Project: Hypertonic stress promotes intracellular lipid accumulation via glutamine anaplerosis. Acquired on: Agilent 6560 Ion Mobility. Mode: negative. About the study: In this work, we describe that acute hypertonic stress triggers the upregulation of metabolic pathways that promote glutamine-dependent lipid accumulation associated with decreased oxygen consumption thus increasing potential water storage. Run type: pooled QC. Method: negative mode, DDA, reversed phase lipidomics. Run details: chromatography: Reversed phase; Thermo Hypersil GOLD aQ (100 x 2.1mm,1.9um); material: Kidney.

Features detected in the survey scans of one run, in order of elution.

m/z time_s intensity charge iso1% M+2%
795.0441 1106 4.3e3 - - -
739.0458 1106 4.1e3 - - -
697.0372 1106 4.1e3 - - -
351.0099 1106 3.9e3 - - -
769.0445 1106 3.9e3 - - -
689.0328 1106 3.8e3 - - -
809.0478 1106 3.8e3 - - -
777.0436 1106 3.7e3 - - -
284.9984 1106 3.7e3 - - -
969.0647 1106 3.7e3 - - -
299.0035 1106 3.7e3 - - -
883.0526 1106 3.4e3 - - -
923.0593 1106 3.3e3 - - -
469.0196 1107 4.6e3 - - -
471.0136 1107 4.1e3 - - -
479.0204 1107 4.0e3 - - -
565.0282 1107 3.9e3 - - -
597.0312 1107 3.9e3 - - -
371.0116 1107 3.9e3 - - -
230.9871 1107 3.9e3 - - -
803.0534 1107 3.9e3 - - -
269.0003 1107 3.8e3 - - -
329.0032 1107 3.5e3 - - -
459.0144 1107 3.5e3 - - -
465.0178 1108 4.8e3 - - -
379.0077 1108 4.3e3 - - -
411.0125 1108 3.8e3 - - -
349.0052 1108 3.8e3 - - -
387.0156 1108 3.7e3 - - -
228.9901 1108 3.5e3 - - -
449.0141 1109 4.3e3 - - -
615.0331 1109 4.2e3 - - -
587.0268 1109 4.0e3 - - -
417.0131 1109 4.0e3 - - -
619.0357 1109 3.9e3 - - -
571.0315 1109 3.8e3 - - -
475.0234 1109 3.6e3 - - -
437.0177 1110 5.1e3 - - -
463.0186 1110 4.6e3 - - -
593.0299 1110 4.2e3 - - -
397.0120 1110 4.1e3 - - -
481.0162 1110 4.1e3 - - -
839.0501 1110 4.0e3 - - -
419.0147 1110 3.8e3 - - -
913.0592 1110 3.8e3 - - -
915.0573 1110 3.7e3 - - -
829.0525 1110 3.7e3 - - -
567.0266 1110 3.7e3 - - -
525.0277 1110 3.6e3 - - -
301.0091 1110 3.5e3 - - -
845.0439 1110 3.3e3 - - -
605.0250 1111 4.5e3 - - -
501.0236 1111 4.2e3 - - -
377.0109 1111 4.2e3 - - -
709.0384 1111 4.1e3 - - -
333.0067 1111 4.0e3 - - -
345.0111 1111 4.0e3 - - -
677.0352 1111 3.9e3 - - -
274.9954 1111 3.5e3 - - -
1442.0124 1111 5.2e3 1 87 -
529.0281 1111 5.0e3 - - -
491.0195 1111 4.2e3 - - -
687.0406 1111 3.9e3 - - -
297.0012 1111 3.6e3 - - -
555.0179 1111 3.3e3 - - -
497.0183 1112 4.9e3 - - -
703.0404 1112 4.1e3 - - -
473.0194 1112 3.8e3 - - -
517.0205 1112 3.8e3 - - -
231.0000 1112 3.6e3 - - -
489.0233 1112 3.5e3 - - -
323.0084 1113 4.9e3 - - -
541.0238 1113 4.4e3 - - -
801.0489 1113 4.2e3 - - -
741.0411 1113 4.0e3 - - -
535.0203 1113 3.7e3 - - -
283.0024 1113 3.7e3 - - -
523.0236 1113 3.7e3 - - -
343.0070 1113 3.3e3 - - -
691.0389 1114 4.5e3 - - -
823.0487 1114 4.1e3 - - -
585.0295 1114 3.8e3 - - -
689.0403 1114 3.8e3 - - -
385.0102 1114 3.7e3 - - -
655.0313 1115 3.8e3 - - -
427.0167 1115 3.6e3 - - -
621.0289 1115 3.5e3 - - -
843.0491 1115 3.3e3 - - -
292.9974 1115 3.3e3 - - -
673.0371 1116 4.1e3 - - -
324.9985 1117 4.3e3 - - -
551.0215 1117 4.1e3 - - -
599.0277 1117 4.0e3 - - -
893.0582 1117 3.7e3 - - -
315.0064 1117 3.6e3 - - -
607.0367 1117 3.4e3 - - -
591.0302 1118 4.4e3 - - -
915.0590 1118 3.8e3 - - -
299.0015 1118 3.5e3 - - -
515.0144 1119 4.0e3 - - -
489.0181 1119 4.0e3 - - -
671.0379 1119 3.9e3 - - -
891.0547 1119 3.7e3 - - -
317.0045 1119 3.7e3 - - -
853.0535 1119 3.6e3 - - -
909.0572 1119 3.6e3 - - -
977.0629 1119 3.3e3 - - -
569.0269 1120 4.4e3 - - -
333.0116 1120 4.2e3 - - -
665.0316 1120 4.0e3 - - -
321.0047 1120 3.9e3 - - -
543.0204 1120 3.8e3 - - -
241.0089 1120 3.4e3 - - -
365.0140 1120 3.3e3 - - -
421.0089 1121 4.0e3 - - -
681.0349 1121 3.9e3 - - -
273.0089 1121 3.8e3 - - -
921.0581 1121 3.7e3 - - -
507.0256 1121 3.5e3 - - -
899.0575 1121 3.5e3 - - -
733.0410 1122 4.1e3 - - -
805.0480 1122 3.9e3 - - -
419.0107 1122 3.8e3 - - -
783.0410 1122 3.6e3 - - -
231.0044 1122 3.5e3 - - -
615.0271 1122 3.4e3 - - -
443.0157 1123 3.9e3 - - -
254.9911 1123 3.7e3 - - -
825.0502 1123 3.7e3 - - -
723.0468 1123 3.7e3 - - -
645.0381 1123 3.4e3 - - -
619.0285 1124 4.6e3 - - -
449.0175 1124 4.2e3 - - -
479.0201 1124 4.1e3 - - -
284.9983 1124 3.7e3 - - -
585.0297 1124 3.6e3 - - -
871.0557 1124 3.5e3 - - -
503.0175 1124 3.4e3 - - -
363.0084 1125 4.7e3 - - -
525.0234 1125 3.8e3 - - -
559.0294 1125 3.6e3 - - -
865.0534 1125 3.5e3 - - -
176.9977 1125 3.5e3 - - -
393.0131 1125 3.3e3 - - -
465.0181 1126 5.2e3 - - -
321.0081 1126 4.5e3 - - -
269.0018 1126 4.1e3 - - -
745.0413 1126 3.7e3 - - -
705.0401 1126 3.6e3 - - -
827.0505 1126 3.5e3 - - -
579.0334 1127 4.9e3 - - -
673.0320 1127 3.8e3 - - -
849.0531 1127 3.8e3 - - -
902.7208 1127 3.8e3 - - -
935.0588 1127 3.6e3 - - -
359.0010 1128 4.5e3 - - -
533.0265 1128 4.2e3 - - -
643.0316 1128 3.9e3 - - -
224.9975 1128 3.6e3 - - -
477.0196 1128 4.6e3 - - -
387.0117 1128 4.5e3 - - -
289.0075 1128 4.2e3 - - -
445.0177 1128 4.0e3 - - -
371.0079 1128 3.9e3 - - -
521.0267 1128 3.7e3 - - -
885.0574 1128 3.6e3 - - -
675.0423 1128 3.6e3 - - -
427.0104 1128 3.5e3 - - -
1015.0620 1128 3.4e3 - - -
611.0324 1130 4.2e3 - - -
701.0383 1130 4.2e3 - - -
349.0077 1130 3.9e3 - - -
663.0347 1130 3.5e3 - - -
747.0452 1130 3.3e3 - - -
383.0121 1131 4.9e3 - - -
609.0314 1131 4.7e3 - - -
298.9985 1131 4.3e3 - - -
697.0397 1131 4.3e3 - - -
667.0378 1131 3.9e3 - - -
813.0516 1131 3.8e3 - - -
1044.9337 1131 3.8e3 - - -
749.0444 1131 3.6e3 - - -
821.0486 1131 3.6e3 - - -
781.0465 1131 3.6e3 - - -
555.0228 1131 3.4e3 - - -
944.9408 1132 6.4e3 - - -
319.0017 1132 6.4e3 - - -
719.0419 1132 4.0e3 - - -
274.9947 1132 3.8e3 - - -
565.0320 1132 3.7e3 - - -
381.0113 1132 3.6e3 - - -
243.1599 1132 3.5e3 - - -
895.0587 1132 3.4e3 - - -
657.0363 1133 4.7e3 - - -
257.0027 1133 4.3e3 - - -
731.0398 1133 4.1e3 - - -
230.9873 1133 4.1e3 - - -
695.0350 1133 4.0e3 - - -
303.0045 1133 4.0e3 - - -
377.0063 1133 3.7e3 - - -
